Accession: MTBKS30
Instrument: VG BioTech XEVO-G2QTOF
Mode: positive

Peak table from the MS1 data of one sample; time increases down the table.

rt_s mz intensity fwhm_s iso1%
756 202.181 3.7e2 18 -
756 136.023 1.3e2 9 -
756 383.178 1.3e2 7 -
756 254.151 4.2e2 10 -
756 130.158 3.7e2 14 16
756 350.185 1.4e2 11 -
757 240.160 4.7e2 6 -
757 171.149 4.0e2 16 -
757 236.965 3.0e2 6 -
757 191.959 1.4e2 5 -
757 279.092 1.3e2 6 -
758 225.168 4.8e2 7 -
758 200.998 1.6e2 12 -
759 104.107 5.8e2 10 -
759 112.087 4.1e2 9 -
760 233.077 1.8e2 9 -
760 109.023 1.6e2 14 -
760 234.961 4.2e2 3 -
760 351.192 2.8e2 5 -
760 235.183 1.4e2 7 -
761 236.962 3.0e2 9 -
761 226.180 2.8e2 2 -
761 240.153 2.6e2 4 -
762 289.141 3.7e2 14 24
762 231.102 1.5e2 9 -
762 129.063 1.2e2 24 -
763 236.141 2.1e2 5 -
763 353.212 1.7e2 8 -
763 275.125 1.4e2 4 -
763 125.083 1.3e2 8 -
763 200.992 1.2e2 5 -
763 124.087 5.7e2 8 -
763 525.214 1.5e2 4 -
764 349.179 4.7e2 14 -
764 335.193 3.5e2 7 -
767 121.064 4.5e2 6 -
767 180.988 4.0e2 7 -
767 449.107 3.6e2 5 -
767 109.023 3.3e2 6 -
767 275.993 1.3e2 9 -
768 91.006 5.1e2 4 -
768 113.100 4.5e2 4 -
768 153.959 2.7e2 6 -
768 89.006 2.5e2 4 -
768 169.088 2.2e2 9 -
768 190.980 1.7e2 6 -
769 158.986 4.9e2 5 -
769 154.965 4.3e2 6 -
769 92.006 1.4e2 5 -
770 160.982 3.2e2 2 -
770 108.024 1.6e2 5 -
771 224.994 2.6e2 2 -
771 169.084 2.0e2 10 -
771 196.994 1.4e2 5 -
771 171.989 1.3e2 4 -
771 166.990 1.3e2 6 -
771 157.998 2.8e2 2 -
771 141.963 1.8e2 5 -
771 108.963 1.3e2 7 -
771 166.982 1.2e2 8 -
772 149.987 4.1e2 4 -
772 168.996 1.4e2 3 -
772 127.971 1.3e2 7 -
772 102.012 1.2e2 4 -
772 140.949 2.8e2 2 -
772 171.994 2.1e2 2 -
772 190.960 1.4e2 4 -
773 102.036 1.4e2 3 -
773 151.979 2.0e2 4 -
775 172.959 2.4e2 3 -
775 286.910 1.7e2 8 -
775 165.982 6.1e2 8 -
775 146.981 1.3e2 13 -
775 258.885 5.0e2 1 -
775 341.818 1.5e2 2 -
775 253.907 1.4e2 3 -
775 354.838 3.2e2 1 -
775 258.912 2.9e2 3 -
775 256.908 2.2e2 2 -
775 199.973 1.2e2 2 -
776 256.916 5.5e2 6 -
776 255.917 3.7e2 1 -
776 213.891 2.5e2 3 -
776 255.928 1.3e2 2 -
776 356.837 1.2e2 1 -
776 341.808 3.1e2 2 -
776 146.978 2.6e2 9 -
776 160.981 1.8e2 2 -
776 183.967 1.5e2 9 -
776 274.860 1.5e2 2 -
776 213.887 1.4e2 7 -
777 284.912 2.2e2 2 -
777 154.971 2.0e2 4 -
777 156.993 1.9e2 5 -
777 91.505 1.3e2 3 -
777 144.981 3.2e2 10 17
777 113.019 1.9e2 4 -
777 181.975 1.6e2 8 -
777 115.965 1.4e2 5 -
777 167.995 2.6e2 4 -
777 152.993 1.7e2 2 -
777 153.011 1.3e2 3 -
778 199.984 2.5e2 5 -
778 274.854 2.3e2 2 -
779 90.506 3.1e2 11 -
779 140.952 1.8e2 7 -
779 90.005 1.5e2 8 -
779 91.500 1.5e2 6 -
779 111.968 1.3e2 3 -
780 141.980 1.6e2 7 -
780 155.987 1.4e2 7 -
780 125.965 1.4e2 12 -
780 202.950 3.5e2 7 -
780 158.003 2.7e2 10 -
780 109.020 2.6e2 6 -
780 142.964 2.0e2 5 -
780 149.932 2.0e2 5 -
780 108.961 1.7e2 4 -
781 154.967 4.5e2 16 -
781 98.511 3.2e2 8 -
781 140.996 2.3e2 15 -
781 169.963 2.3e2 6 -
781 130.006 2.1e2 12 -
782 90.509 2.5e2 5 -
782 200.994 2.2e2 6 -
782 156.989 1.9e2 4 -
784 186.980 3.3e2 8 -
784 131.965 1.4e2 7 -
784 112.521 1.4e2 8 -
784 174.955 1.3e2 11 -
784 110.522 5.3e2 5 -
784 143.958 2.6e2 6 -
784 155.992 2.6e2 8 -
784 159.970 2.6e2 6 -
784 144.985 1.4e2 7 -
785 147.969 2.1e2 5 -
785 137.986 1.5e2 3 -
786 172.956 2.6e2 5 -
786 98.513 2.5e2 11 -
786 156.967 3.3e2 9 -
786 195.993 3.0e2 6 -
786 180.990 2.6e2 12 -
786 193.926 1.6e2 8 -
787 159.964 5.0e2 16 -
787 141.985 1.7e2 11 -
788 131.968 1.9e2 13 -
788 169.979 4.6e2 11 -
788 182.959 2.6e2 9 -
788 96.959 2.5e2 13 -
788 200.973 1.8e2 15 -
788 183.959 1.6e2 3 -
788 145.956 1.6e2 6 -
789 111.984 1.7e2 12 -
789 227.983 1.4e2 5 -
789 149.954 1.2e2 6 -
791 156.964 3.0e2 8 -
791 202.954 2.0e2 7 -
791 90.007 1.4e2 6 -
792 147.970 1.4e2 2 -
792 112.954 1.3e2 9 -
792 97.968 3.5e2 8 -
792 172.997 2.3e2 4 -
792 200.998 1.2e2 6 -
793 199.988 5.5e2 15 -
793 96.962 2.7e2 19 -
793 145.931 1.9e2 7 -
793 114.971 1.5e2 2 -
793 131.972 1.3e2 5 -
793 128.974 1.2e2 5 -
793 183.988 3.4e2 10 -
793 208.943 1.3e2 10 -
794 169.976 6.0e2 10 -
794 195.999 1.3e2 9 -
796 112.956 2.5e2 3 -
796 187.957 1.7e2 9 -
796 275.887 1.4e2 8 -
796 125.967 1.2e2 3 -
797 199.991 2.7e2 6 -
797 145.952 2.1e2 10 -
797 202.954 2.0e2 7 -
797 258.891 1.6e2 11 -
797 186.983 1.4e2 7 -
797 128.973 1.8e2 3 -
800 110.021 3.0e2 8 -
800 114.965 1.8e2 5 -
800 182.962 2.9e2 10 -
801 169.968 1.4e2 5 -
801 111.986 1.7e2 3 -
801 193.930 1.3e2 4 -
801 137.962 1.3e2 4 -
802 169.979 4.9e2 7 -
802 258.884 3.0e2 8 17
802 154.963 1.7e2 3 -
802 126.956 1.2e2 4 -
802 128.971 1.6e2 8 -
803 117.932 1.9e2 8 -
804 161.970 1.8e2 3 -
805 142.961 4.4e2 23 -
805 145.929 3.3e2 7 -
805 276.897 1.8e2 8 -
805 89.939 1.3e2 3 -
805 156.973 1.2e2 3 -
805 187.962 2.2e2 9 -
805 114.970 1.4e2 3 -
805 201.951 1.2e2 4 -
806 169.975 3.4e2 8 -
806 139.963 3.8e2 14 -
806 97.968 3.3e2 14 -
806 275.893 2.0e2 4 -
806 187.955 1.3e2 4 -
808 137.962 1.6e2 4 -
808 303.884 1.6e2 4 -
808 172.977 1.4e2 4 -
809 241.881 1.4e2 2 -
810 184.982 3.6e2 12 -
810 163.939 4.4e2 11 -
810 171.990 3.0e2 7 -
810 97.971 2.1e2 12 -
811 145.928 3.2e2 9 -
811 161.971 1.6e2 5 -
812 154.966 2.7e2 10 -
812 161.967 2.0e2 10 -
812 169.979 1.9e2 7 -
812 89.505 1.7e2 3 -
812 136.952 1.4e2 2 -
812 112.954 1.2e2 3 -
813 182.964 2.0e2 4 -
813 131.967 1.2e2 6 -
813 186.980 1.8e2 5 -
814 156.969 2.0e2 4 -
814 117.933 3.3e2 4 -
814 154.989 2.3e2 5 -
814 146.934 1.8e2 11 -
816 139.965 3.4e2 7 -
816 154.961 1.5e2 5 -
817 100.930 1.7e2 5 -
817 147.929 1.4e2 2 -
817 246.861 1.6e2 3 -
817 131.968 1.2e2 2 -
817 96.960 2.2e2 6 -
817 183.987 1.7e2 2 -
818 200.969 1.4e2 4 -
818 145.954 2.0e2 6 -
818 97.965 2.0e2 4 -
818 164.946 1.6e2 3 -
819 182.960 2.5e2 3 -
819 107.953 2.0e2 3 -
820 235.871 1.6e2 3 -
820 154.965 1.8e2 8 -
821 171.992 2.2e2 1 -
821 258.886 1.4e2 2 -
821 145.927 3.6e2 2 -
821 156.962 1.3e2 2 -
822 145.955 1.9e2 2 -
822 96.961 1.8e2 2 -
822 161.969 1.9e2 6 11
822 142.960 4.8e2 9 -
823 107.950 2.8e2 7 -
823 169.974 1.4e2 7 -
823 241.885 1.9e2 3 -
823 145.930 1.9e2 4 -
825 139.961 4.5e2 6 -
825 117.929 1.7e2 5 -
826 164.949 2.5e2 4 -
826 246.858 1.2e2 2 -
826 146.939 3.2e2 3 -
826 182.960 1.9e2 5 -
827 142.957 3.1e2 5 -
827 241.880 1.3e2 5 -
828 145.949 1.9e2 2 -
828 142.961 5.0e2 1 -
828 128.970 1.6e2 1 -
829 154.969 1.9e2 2 -
829 107.953 1.5e2 2 -
829 161.968 1.8e2 12 -
829 172.977 1.5e2 3 -
830 184.985 3.6e2 4 -
830 128.947 3.0e2 2 -
831 186.983 1.5e2 5 -
831 164.946 2.8e2 8 -
831 154.963 1.9e2 2 -
831 142.966 1.4e2 6 -
831 145.930 2.7e2 2 -
832 131.971 1.6e2 2 -
832 303.888 1.2e2 4 -
832 263.867 1.3e2 4 -
832 142.957 4.2e2 5 -
832 140.996 1.5e2 6 -
833 145.955 1.6e2 6 -
834 187.962 2.7e2 5 -
835 154.987 1.3e2 6 -
835 164.948 2.8e2 4 -
835 145.951 1.6e2 2 -
836 100.930 1.5e2 7 -
836 139.958 2.8e2 9 -
837 146.937 4.0e2 17 -
837 187.966 2.1e2 6 -
837 96.960 1.4e2 3 -
837 263.863 1.4e2 2 -
838 116.950 1.2e2 3 -
838 258.884 1.2e2 4 -
838 182.962 1.6e2 5 -
839 142.964 2.3e2 3 -
839 241.886 1.4e2 7 -
839 161.966 1.4e2 3 -
839 97.967 3.5e2 3 -
839 187.964 1.6e2 2 -
840 136.952 4.7e2 16 7
840 161.972 1.3e2 2 -
840 235.871 1.3e2 4 -
841 186.958 5.7e2 1 -
841 146.940 3.1e2 4 -
841 145.931 2.9e2 4 -
841 263.864 1.4e2 3 -
841 183.986 1.4e2 5 -
843 187.960 2.0e2 9 -
844 154.990 2.4e2 3 -
844 182.960 1.8e2 5 -
844 213.922 1.4e2 1 -
845 164.948 2.9e2 4 -
845 154.966 1.8e2 4 -
846 184.983 3.2e2 1 -
847 223.065 1.4e2 2 -
847 156.969 1.4e2 4 -
847 171.992 2.1e2 4 -
847 154.991 1.4e2 2 -
848 172.976 1.4e2 1 -
849 131.973 1.4e2 1 -
849 100.930 1.4e2 7 -
849 161.971 1.3e2 1 -
849 145.953 1.3e2 6 -
851 159.955 1.2e2 3 -
851 164.946 1.3e2 6 -
853 154.966 1.5e2 4 -
853 199.990 1.2e2 3 -
854 169.976 1.4e2 3 -
854 145.930 2.7e2 3 -
854 184.986 2.6e2 12 -
855 159.965 4.0e2 3 -
855 97.970 1.8e2 3 -
855 153.129 1.2e2 2 -
855 258.884 1.7e2 6 -
856 186.977 1.6e2 3 -
857 182.961 1.6e2 7 -
857 171.997 1.4e2 2 -
857 145.936 1.2e2 2 -
858 186.982 1.3e2 5 -
858 140.996 1.2e2 2 -
859 97.970 1.5e2 7 -
859 156.965 2.7e2 9 -
860 145.958 1.2e2 5 -
860 107.952 2.0e2 5 -
860 164.947 1.8e2 5 -
862 235.874 1.5e2 5 -
862 97.967 1.5e2 4 -
862 171.996 1.4e2 3 -
862 117.933 3.2e2 8 -
862 136.953 2.2e2 10 -
862 163.940 5.3e2 16 -
862 199.987 1.4e2 2 -
862 128.970 1.2e2 4 -
863 111.982 1.2e2 1 -
863 184.959 1.4e2 2 -
864 139.965 2.1e2 6 -
864 182.986 4.8e2 4 -
864 159.963 2.1e2 3 -
864 156.969 1.4e2 3 -
865 263.865 1.7e2 4 -
865 145.929 3.3e2 3 -
865 258.885 2.0e2 3 -
865 169.979 1.3e2 6 -
865 117.937 2.3e2 3 -
865 96.961 1.8e2 12 -
867 142.961 2.8e2 2 -
867 154.967 1.8e2 2 -
867 182.962 1.7e2 11 -
867 145.954 1.5e2 3 -
867 258.891 2.2e2 2 -
867 187.963 1.9e2 3 -
867 136.949 1.5e2 4 -
869 163.939 5.2e2 6 -
869 147.931 1.2e2 5 16
871 171.994 2.0e2 3 -
871 142.962 2.8e2 5 -
871 158.002 1.4e2 4 -
871 139.962 3.6e2 2 -
871 146.935 2.6e2 7 -
871 154.965 1.5e2 4 -
872 107.950 3.0e2 3 -
872 159.959 2.5e2 3 -
872 139.966 2.4e2 3 -
872 161.972 1.8e2 6 -
873 184.985 3.0e2 5 -
873 182.984 5.8e2 2 -
873 163.943 4.0e2 2 -
873 187.960 1.4e2 1 -
874 117.934 3.4e2 4 -
874 182.987 3.8e2 1 -
874 96.960 1.6e2 2 -
874 241.884 1.4e2 3 -
